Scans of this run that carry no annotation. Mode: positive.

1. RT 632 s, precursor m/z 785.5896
m/z  relative abundance
785.5990  999
781.5359  107
315.1616  103
177.1621  97
203.1758  97
175.1564  90
551.3369  87
448.4056  86
386.3524  81
474.4398  79
762.5175  77
353.2570  76
530.8241  75
246.2214  70
423.3134  69
225.0885  67
578.3903  67
188.0707  66
195.0822  66
389.2459  65
494.3406  65
713.5775  65

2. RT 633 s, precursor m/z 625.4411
m/z  relative abundance
622.0314  999
625.4393  431
623.0333  368
313.2124  269
287.1983  264
540.0023  161
175.0181  97
357.1966  92
623.4352  77
269.9371  59
541.0090  59
477.9879  58
623.5139  56
231.0743  55
471.3295  53
393.9587  47
411.9967  47
359.2886  46
163.0716  44
590.5464  44
186.9730  44
274.9254  43

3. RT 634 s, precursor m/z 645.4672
m/z  relative abundance
577.4820  999
578.4844  303
579.4858  105
301.2094  93
643.4620  40

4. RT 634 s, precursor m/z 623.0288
m/z  relative abundance
623.0285  999
540.0089  621
475.9947  359
558.0159  350
477.9927  348
393.9764  326
331.9556  169
413.9764  167
269.9327  160
351.9645  150
352.9434  146
177.0918  142
455.9880  124
541.0455  122
287.1994  108
151.0779  108
517.9909  102
478.9895  95
457.9776  89
541.0157  89
135.9712  85
456.9991  85

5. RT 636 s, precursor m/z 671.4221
m/z  relative abundance
669.3164  999
669.4336  726
157.0627  458
191.1827  458
215.0485  458
501.3215  458
145.0963  452
669.5300  434
297.0007  422
491.3322  410
225.2152  404
245.1100  398
335.2604  393
504.3018  386
668.4685  386
315.2360  363
625.6151  363
489.2843  339
625.4967  333
366.2851  321
256.1359  309
273.0252  303

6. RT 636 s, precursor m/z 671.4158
m/z  relative abundance
671.4172  999
669.4252  115
502.2920  86
419.2224  80
115.9592  62
503.1539  58
251.2465  55
245.1281  54
627.5363  53
366.2721  53
527.4304  53
628.5420  51
526.8575  49
166.9814  48
169.1867  47
389.1717  46
501.2792  46
622.0075  46
467.1050  44
585.3110  44
589.3521  44
464.3355  42

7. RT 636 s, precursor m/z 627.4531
m/z  relative abundance
627.4583  999
287.1959  850
315.2301  730
357.2028  426
163.0740  268
231.0729  203
625.4605  180
385.2308  177
386.2442  164
313.2144  142
365.2818  142
359.2974  137
505.8035  127
363.2517  123
619.2458  122
560.5606  120
243.2073  108
317.2312  106
219.1435  102
316.2241  101
515.4562  98
567.4470  98

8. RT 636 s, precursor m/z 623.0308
m/z  relative abundance
477.9864  999
623.0298  876
540.0136  829
475.9963  394
558.0099  371
393.9664  365
287.1945  320
231.0754  249
331.9368  204
351.9634  201
455.9794  196
540.9830  193
333.9446  186
620.5333  178
373.9649  170
359.2902  165
405.2229  146
434.0126  145
204.9599  143
290.9328  143
200.9327  142
520.0551  142

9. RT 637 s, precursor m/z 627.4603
m/z  relative abundance
627.4615  999
315.2306  726
287.1947  446
301.1603  175
357.1944  167
231.0756  161
625.4406  148
288.1964  144
316.2308  131
385.2431  131
163.0808  125
261.2133  104
625.5358  94
124.0878  93
560.5146  91
147.0797  86
302.1654  84
309.3269  80
625.9176  77
249.0053  72
314.2192  71
386.2216  71

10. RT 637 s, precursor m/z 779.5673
m/z  relative abundance
779.5583  999
510.3178  152
509.3089  134
511.3253  103
777.5255  88
434.2787  69
627.4496  64
130.0809  63
299.0734  61
777.4562  58
174.0976  54
225.0952  54
191.1778  52
285.0943  52
479.3087  52
735.5769  52
271.2490  51
309.2906  49
325.1688  49
512.3370  49
336.2709  47
593.4045  47

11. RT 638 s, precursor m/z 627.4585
m/z  relative abundance
627.4567  999
315.2242  437
151.0813  258
359.2898  242
231.0747  192
361.3012  165
357.2263  152
624.5648  148
176.0189  145
177.0942  143
149.1340  142
623.7296  140
427.3467  136
175.0190  129
523.3180  129
287.1906  120
219.0512  119
321.2181  113
301.1447  110
222.2283  105
623.8303  105
184.0753  102

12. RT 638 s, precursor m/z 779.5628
m/z  relative abundance
779.5558  999
509.2958  269
325.2827  190
777.5453  162
511.3186  153
461.4317  148
130.1509  138
227.1044  130
175.1484  109
164.0615  105
171.1210  99
307.2182  99
185.0413  98
616.2245  94
149.1302  93
177.1666  90
205.1885  89
201.0713  88
734.5230  88
248.0374  87
450.3386  87
512.3120  87

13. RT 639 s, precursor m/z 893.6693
m/z  relative abundance
893.6724  999
262.1450  56
358.2887  55
890.9530  54
890.5688  53
889.6166  51
309.2850  44
685.1237  39
889.5683  37
577.4869  37
198.9721  36
559.1833  36
823.6176  36
388.3508  35
551.1285  32
708.4396  31
845.5621  28
523.2505  27
329.2830  27
442.0720  26
228.1221  25
709.4773  21

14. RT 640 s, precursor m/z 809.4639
m/z  relative abundance
809.4650  999
739.4479  159
807.4554  81
671.4587  77
740.5164  64
283.0772  62
740.4583  62
807.4940  60
207.9916  59
200.9846  59
271.1177  56
770.0122  56
724.3865  55
210.9208  53
576.4146  53
602.3097  53
671.5089  46
391.1955  45
806.5039  42
806.6279  41
475.2413  39
751.5206  39

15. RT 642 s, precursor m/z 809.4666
m/z  relative abundance
809.4743  999
740.4455  73
475.2462  57
785.1699  56
577.4766  55
538.4868  47
725.6296  45
219.1795  45
599.2982  38
643.4644  38
665.4139  38
739.4505  35
396.2339  35
537.4740  35
806.6324  34
602.9344  33
644.5461  33
199.0516  33
284.9869  33
604.2908  33
684.4215  32
707.9705  32

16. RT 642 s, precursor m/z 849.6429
m/z  relative abundance
849.6445  999
201.1583  36
779.5526  34
846.6203  31
309.2763  30
507.5595  29
283.2614  28
408.3964  28
781.5782  28
844.6110  28
847.5280  28
787.4673  27
518.3528  26
115.0977  25
739.4703  23
466.4904  23
781.6252  23
213.1586  23
781.5491  22
580.3428  22
766.4618  22
226.9490  21

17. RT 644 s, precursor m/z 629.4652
m/z  relative abundance
629.4674  999
489.3086  575
490.3074  351
137.0595  325
293.0905  221
233.0983  150
163.0744  142
353.1120  142
378.1696  136
219.1575  134
191.1058  131
626.4675  125
163.1493  123
349.2959  123
563.4814  122
177.0821  121
269.0800  121
504.2939  119
349.1493  118
115.0637  116
151.0749  116
445.2323  113

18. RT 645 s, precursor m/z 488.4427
m/z  relative abundance
151.0771  999
389.3545  192
389.3198  170
130.1642  145
361.3110  92
111.1161  91
361.2630  85
136.0376  84
323.9373  78
425.9536  78
152.0779  77
290.9872  74
390.3263  71
388.3331  56
458.2836  47
465.2643  40

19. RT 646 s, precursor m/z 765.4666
m/z  relative abundance
198.9727  999
762.5873  826
763.5881  305
650.4676  276
651.4541  211
763.6394  205
549.5018  202
549.4678  184
299.2438  177
763.4310  154
234.1510  151
151.0791  147
762.4999  147
449.3498  141
524.2331  137
763.5123  136
248.1359  134
362.1430  132
550.5566  132
763.9210  132
182.1001  130
217.0054  126

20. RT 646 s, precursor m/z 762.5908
m/z  relative abundance
198.9726  999
288.1179  526
650.4562  522
606.4890  485
495.3651  415
306.1404  404
390.1843  365
604.4724  350
501.2516  311
408.2036  309
163.0740  247
549.4989  232
284.3046  230
604.4294  228
450.1798  223
760.5648  221
334.2350  219
336.2200  219
494.3261  219
602.4870  208
204.9819  193
391.3291  189

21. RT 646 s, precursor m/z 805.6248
m/z  relative abundance
739.4490  999
802.9019  799
745.4983  644
201.1241  538
739.5159  538
119.9603  527
764.9894  511
683.3519  489
803.1511  489
803.2059  483
578.5325  461
803.5541  461
151.1061  455
284.9386  433
787.5100  433
641.4716  411
661.3475  383
659.5248  355
295.1155  350
350.1706  350
784.4464  350
401.2791  339

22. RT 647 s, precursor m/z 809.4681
m/z  relative abundance
809.4610  999
806.6144  143
805.6452  93
807.6285  80
805.5966  77
806.7092  31
598.3522  19
469.1982  19
287.1928  18
151.1509  17
200.1143  17
99.1136  17
805.7302  17
754.7997  16
806.4236  16
285.0047  16
740.4639  15
185.0981  15
807.4775  14
346.9801  13
748.4238  13
125.0594  13

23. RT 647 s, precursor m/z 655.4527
m/z  relative abundance
587.4531  999
271.0992  560
588.4515  497
215.0492  417
587.4022  259
272.1112  221
191.1421  95
596.2820  92
466.9797  78
157.0955  77
215.0897  75
607.4495  73
473.3723  72
290.1231  71
411.2727  71
219.1610  67
570.4479  65
510.2927  64
289.0812  63
312.1363  62
589.5337  61
589.4820  59

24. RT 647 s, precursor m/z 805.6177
m/z  relative abundance
805.6185  999
787.4887  52
788.4553  46
739.4397  41
115.1145  38
683.4585  32
517.5060  28
552.3240  28
586.2850  26
198.9739  25
105.0805  24
349.1401  24
372.2164  24
684.4242  24
734.4036  24
557.2971  23
602.5187  23
265.0520  22
527.2043  22
533.3173  22
766.9047  22
179.0799  22

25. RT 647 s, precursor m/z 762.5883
m/z  relative abundance
762.5873  999
198.9703  210
492.3233  181
651.4225  171
306.1018  156
549.5344  149
216.9850  127
148.0849  125
391.1500  118
448.4111  114
260.1519  112
352.1348  110
748.5004  109
392.2759  107
631.3721  104
334.2031  100
497.2338  100
650.4929  100
759.1979  98
760.1322  97
650.5687  94
218.1081  92

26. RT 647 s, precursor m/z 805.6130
m/z  relative abundance
805.6215  999
683.4163  88
739.4759  57
803.5564  49
557.2938  48
739.4418  41
787.4880  38
760.7644  29
327.0800  28
803.8934  27
684.4321  27
283.2823  26
614.4179  26
559.3669  25
198.9729  24
518.0924  24
507.2124  24
179.1226  23
509.1872  23
786.6049  23
549.4987  22
740.4536  22

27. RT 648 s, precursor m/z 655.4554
m/z  relative abundance
587.4603  999
271.1049  754
588.4454  656
215.0434  564
589.4650  466
272.1108  273
590.4487  183
216.0209  134
411.2574  134
589.4183  133
115.9618  126
467.2971  122
135.0683  115
652.5193  114
435.1805  100
328.1715  99
160.1202  96
163.0755  95
211.1357  95
273.1268  91
607.4891  91
319.0858  90

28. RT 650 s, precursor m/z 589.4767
m/z  relative abundance
589.4774  999
109.0987  192
146.9642  192
373.2993  183
168.0083  122
167.9897  107
285.2473  102
587.4832  100
587.5408  85
587.5711  83
545.4539  60
464.3381  48
329.1425  47

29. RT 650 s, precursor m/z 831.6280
m/z  relative abundance
831.6314  999
683.4333  37
787.4590  19
285.0978  18
557.2765  15
684.4241  14
788.4722  11
683.3693  9
300.0548  9
225.0768  8
265.0636  8
138.0922  8
223.0973  8
685.4294  8
782.1029  8
290.1290  8
550.3735  7
281.0690  7
451.2428  7
661.3332  7
281.1422  7
407.3149  7

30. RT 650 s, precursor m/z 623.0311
m/z  relative abundance
540.0048  999
558.0120  593
393.9735  460
477.9854  282
475.9980  267
351.9473  259
413.9647  212
269.9856  162
457.9803  161
474.3966  156
516.2764  156
619.4064  149
559.0207  138
368.3653  135
182.9736  131
494.0143  128
566.4862  126
370.9520  118
335.9520  117
620.4537  117
620.5047  117
229.9113  112

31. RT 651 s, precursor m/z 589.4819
m/z  relative abundance
589.4764  999
587.4108  151
507.2353  134
415.0025  111
119.0814  107
484.8957  104
101.0990  100
117.9543  98
281.1343  80
223.1392  73
364.4020  67
517.5338  64
292.2375  62
422.3646  57
521.3267  55
345.1824  48
509.2648  48
587.5670  46
587.3250  44

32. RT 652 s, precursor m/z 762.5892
m/z  relative abundance
762.5966  999
606.4721  116
651.4702  113
759.5928  101
161.1271  96
202.1103  84
133.0966  80
550.5106  75
189.1311  73
306.1167  73
650.4916  70
661.4885  69
562.8665  67
758.8791  64
436.2581  63
600.2289  63
324.1335  63
117.0872  62
538.3306  62
242.1195  61
604.4463  61
346.2660  60

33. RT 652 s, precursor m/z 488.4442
m/z  relative abundance
151.0777  999
389.3443  421
152.0780  216
261.1349  101
119.9575  89
153.0814  83
427.3828  79
115.9627  70
371.2393  70
387.3278  69
195.0613  62
117.9597  56
280.0640  53

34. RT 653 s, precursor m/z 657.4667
m/z  relative abundance
589.4842  999
591.4965  326
590.4897  306
592.4962  141
465.3590  77
589.4194  57
560.7156  47
441.7263  46
587.4565  43

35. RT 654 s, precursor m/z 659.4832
m/z  relative abundance
591.5004  999
592.5272  386
592.4965  365
590.4689  161
589.4843  144
188.0625  92
656.4911  85
466.2824  78
201.0313  76
657.4866  74
287.2136  64
518.4305  61
109.0971  61
593.4990  58
591.5635  57
617.5333  57
327.0760  53
594.5013  49
403.2235  48
413.2137  48
443.4222  48
306.1306  47

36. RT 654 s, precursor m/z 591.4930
m/z  relative abundance
591.4968  999
159.1248  130
489.3488  130
155.0756  118
210.1471  116
589.4937  108
299.2490  90
310.3148  85
549.4858  79
309.1125  74
491.3732  71
231.0859  67
280.1636  61
589.4291  55
167.9809  46

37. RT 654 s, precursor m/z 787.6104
m/z  relative abundance
787.6079  999
187.0749  58
225.0973  46
227.1035  37
306.1685  37
109.1041  35
147.1158  34
253.1251  33
149.1363  32
173.0656  31
267.1324  29
226.0847  28
121.1030  27
785.5608  26
175.1505  26
239.1162  26
471.3385  26
785.9976  25
361.2250  24
241.1913  21
784.8765  21
105.0711  21

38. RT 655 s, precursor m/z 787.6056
m/z  relative abundance
787.6169  999
251.1053  39
187.0746  29
225.0821  29
226.0968  25
197.0885  23
107.0780  23
265.1148  20
173.1329  20
95.0803  19
669.9158  19
209.0592  18
300.2848  18
227.1052  18
124.1195  18
783.6304  18
226.1233  18
269.2400  18
225.1235  17
684.4616  17
171.0768  16
523.3694  16

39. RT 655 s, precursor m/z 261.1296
m/z  relative abundance
261.1303  999
170.9896  158
256.8659  121
230.8668  110
228.8922  107
202.8663  99
145.1039  93
189.0925  86
215.8812  50

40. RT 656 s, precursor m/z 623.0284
m/z  relative abundance
540.0029  999
477.9953  692
541.0065  412
455.9799  339
558.0034  260
433.9440  238
290.8919  230
359.2804  230
287.9381  190
351.9643  184
393.9486  184
186.9497  178
291.8996  176
235.0064  168
311.2821  168
229.9543  165
248.9033  165
351.9321  164
573.3665  164
474.4030  161
577.2961  159
215.0408  157

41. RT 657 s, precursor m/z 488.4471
m/z  relative abundance
151.0718  999
389.3292  164
152.0807  115
124.0845  107
408.3588  65
472.3877  65
389.3880  64
219.1961  62
485.3108  52
390.3310  46
390.3911  46
151.0459  43
361.2961  43
447.4255  41

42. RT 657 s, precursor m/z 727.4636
m/z  relative abundance
195.0058  999
685.4423  483
158.9589  267
591.4404  265
589.4810  243
591.5068  240
592.4752  240
501.2959  234
686.4777  220
593.4532  206
537.4630  196
494.3775  192
560.2947  173
163.0344  161
382.2508  157
389.2671  155
178.0250  149
724.7920  149
176.9855  143
138.0645  141
685.3612  141
725.1490  139

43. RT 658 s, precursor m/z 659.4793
m/z  relative abundance
591.5004  999
589.4846  487
592.5009  343
590.4839  292
593.5062  130
589.4297  121
283.2015  75
121.0991  71
591.4201  67
588.4701  66
590.4197  63
509.3266  57
589.9375  57
656.9496  55
150.0886  54
299.2642  54
352.0979  53
376.2430  52
315.2283  52
328.2721  49
657.5334  49
656.3877  48

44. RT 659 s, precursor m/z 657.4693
m/z  relative abundance
589.4831  999
590.4848  337
591.4930  311
592.5193  62
287.2022  43
655.3731  41

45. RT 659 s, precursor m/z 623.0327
m/z  relative abundance
623.0309  999
540.0073  942
558.0161  765
477.9921  496
353.9534  233
455.9857  224
331.9584  209
541.0188  165
393.9660  161
289.9314  158
475.9941  157
457.9933  154
111.0817  143
267.9387  143
125.9874  139
151.0731  133
621.4967  126
229.9192  121
387.3528  120
274.9117  119
415.9612  117
540.9899  116

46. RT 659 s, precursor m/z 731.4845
m/z  relative abundance
195.0031  999
728.4863  159
245.2259  115
731.4927  110
163.0087  100
306.2493  97
332.2520  97
194.9750  94
383.2952  92
124.9327  91
540.4916  89
361.1941  88
288.0271  86
424.2030  86
673.6772  86
151.1389  84
710.1022  84
559.4955  83
329.2478  79
163.0283  74
329.1672  72
425.1721  71

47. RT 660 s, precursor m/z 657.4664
m/z  relative abundance
589.4749  999
590.4758  435
591.4960  223
204.1479  60
229.1429  54
592.4514  50
299.2560  47
592.4892  47
137.0216  43
376.2332  43
322.2378  42
430.2360  40

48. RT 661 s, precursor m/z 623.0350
m/z  relative abundance
623.0305  999
539.9969  838
477.9904  513
475.9832  401
558.0111  290
413.9655  225
349.9576  215
455.9907  214
479.9936  174
391.9876  166
559.0187  148
309.9480  130
191.1082  129
373.9660  125
393.9395  124
620.3895  123
331.0118  118
457.9656  118
185.9390  116
215.0389  115
274.9070  110
537.9795  110

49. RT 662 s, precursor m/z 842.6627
m/z  relative abundance
840.6116  999
317.9803  956
277.1617  842
731.5127  780
368.1639  762
187.0275  736
299.1229  684
107.0868  657
573.4266  648
815.0038  631
477.3029  605
621.3484  605
506.2503  596
518.2817  587
534.4303  579
732.5588  570
618.3802  552
160.9760  526
303.1931  500
311.1735  500
370.2382  500
486.2484  473

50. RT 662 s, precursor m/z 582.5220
m/z  relative abundance
137.0575  999
347.2971  679
415.3767  132
348.2994  128
125.0580  110
139.0660  104
483.4389  100
349.3146  97
484.4225  94
325.2669  83
122.0833  78
291.2499  69
416.3731  65
126.1087  63
119.9548  61
299.2461  60
417.9198  59
441.3689  58
446.3651  58
305.2314  57
539.4013  56
550.4723  55

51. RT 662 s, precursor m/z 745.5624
m/z  relative abundance
195.0021  999
745.5630  347
743.4891  166
743.5745  143
549.4841  116
571.4655  81
634.4305  76
550.4853  69
633.4291  48
96.0524  43

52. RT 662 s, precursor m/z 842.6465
m/z  relative abundance
842.6522  999
840.6229  163
840.7079  69
730.5121  69
697.4330  65
801.4210  49
156.0825  49
730.5479  47
616.4030  43
333.2032  41
634.3747  37
839.5997  37
732.6271  35
273.0385  34
390.2639  33
731.5246  32
180.1239  32
732.5350  32
404.2204  31
205.0906  29
230.0307  29
618.3708  28

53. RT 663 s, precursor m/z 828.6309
m/z  relative abundance
828.6262  999
391.2758  558
575.4057  230
575.4332  228
392.2880  221
824.4789  187
349.2372  183
825.4874  168
124.1381  132
393.2792  130
194.1245  106
121.9538  104
257.0652  104
592.4836  98
635.4420  93
452.3625  91
378.2878  83
451.3602  83
205.0058  79
379.2217  78
352.2481  74
463.3055  70

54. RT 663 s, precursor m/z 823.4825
m/z  relative abundance
823.4877  999
101.0712  195
821.6283  191
819.6387  184
820.6277  180
345.1429  156
793.0620  145
325.1364  126
347.2507  119
590.4722  113
246.1378  105
820.6787  105
549.4825  102
734.4369  101
467.3203  98
476.2484  95
738.0111  92
477.3346  89
582.3094  88
655.4087  88
480.3321  86
329.1006  79

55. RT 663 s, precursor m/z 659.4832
m/z  relative abundance
591.4827  999
589.4695  542
592.5032  441
590.4601  150
299.2568  122
169.0562  91
323.2759  90
593.5167  90
353.3138  86
200.1675  74
459.1819  66
620.3190  66
211.1607  63
426.2944  62
376.2375  59
301.2133  57
506.1400  57
613.5156  57
327.2908  55
137.0628  54
585.2971  54
326.2811  53

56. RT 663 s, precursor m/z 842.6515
m/z  relative abundance
842.6517  999
840.6401  85
730.5195  71
731.5477  54
730.4905  50
183.0259  49
478.3143  49
497.2752  44
739.4803  43
697.4292  42
267.0098  41
571.2969  40
732.4835  40
157.1418  38
839.5967  34
168.0677  32
673.3937  32
728.4485  28
653.2272  27
731.6630  27
169.0857  27
298.1323  26

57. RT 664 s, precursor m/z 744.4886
m/z  relative abundance
195.0035  999
549.4805  326
196.0026  115
550.4802  84
571.4477  83
633.4243  56
634.4307  51
589.4826  46
197.0043  45
267.1071  44
740.7943  43

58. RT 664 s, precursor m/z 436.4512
m/z  relative abundance
436.4473  999
254.2416  188
211.2208  171
278.2904  166
168.1452  144
264.2747  138
193.1884  104
265.2754  96
275.0999  92
362.3762  85
268.2661  78
236.2243  71
265.2462  55

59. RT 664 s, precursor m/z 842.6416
m/z  relative abundance
842.6533  999
730.5102  134
840.6369  122
434.3541  112
169.0607  97
728.4411  87
180.1470  78
279.0882  76
729.4954  69
706.4840  68
730.4691  65
595.2015  64
728.4888  62
838.1447  62
731.4693  58
801.6911  58
263.9381  54
327.0785  54
730.6086  50
731.5626  50
604.4738  46
728.5253  43

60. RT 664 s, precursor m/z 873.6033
m/z  relative abundance
871.5846  999
499.3457  961
485.7932  771
350.9620  686
521.3781  572
870.0799  526
350.2227  503
577.3101  458
491.2372  442
368.1953  435
537.5048  412
869.6899  412
263.1719  404
672.5498  389
149.0931  366
591.4799  351
747.5961  343
709.5077  267
317.2102  259
441.6725  252
871.5330  244
334.2307  198

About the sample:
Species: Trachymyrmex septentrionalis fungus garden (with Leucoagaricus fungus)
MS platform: maXis
Study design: Fungus gardens of the ant Trachymyrmex septentrionalis were collected from colonies at several sites and extracted with dichloromethane-methanol. The study is a survey of fungus garden chemistry by LC-MS/MS, with solvent blanks and standard mixes as controls.
Extract: dichloromethane-methanol 2:1
Material: fungus garden
Setting: North Carolina (colony collection site)
Method: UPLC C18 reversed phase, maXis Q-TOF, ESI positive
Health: healthy
Latitude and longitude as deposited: 34.39 N, 79.00 W
Data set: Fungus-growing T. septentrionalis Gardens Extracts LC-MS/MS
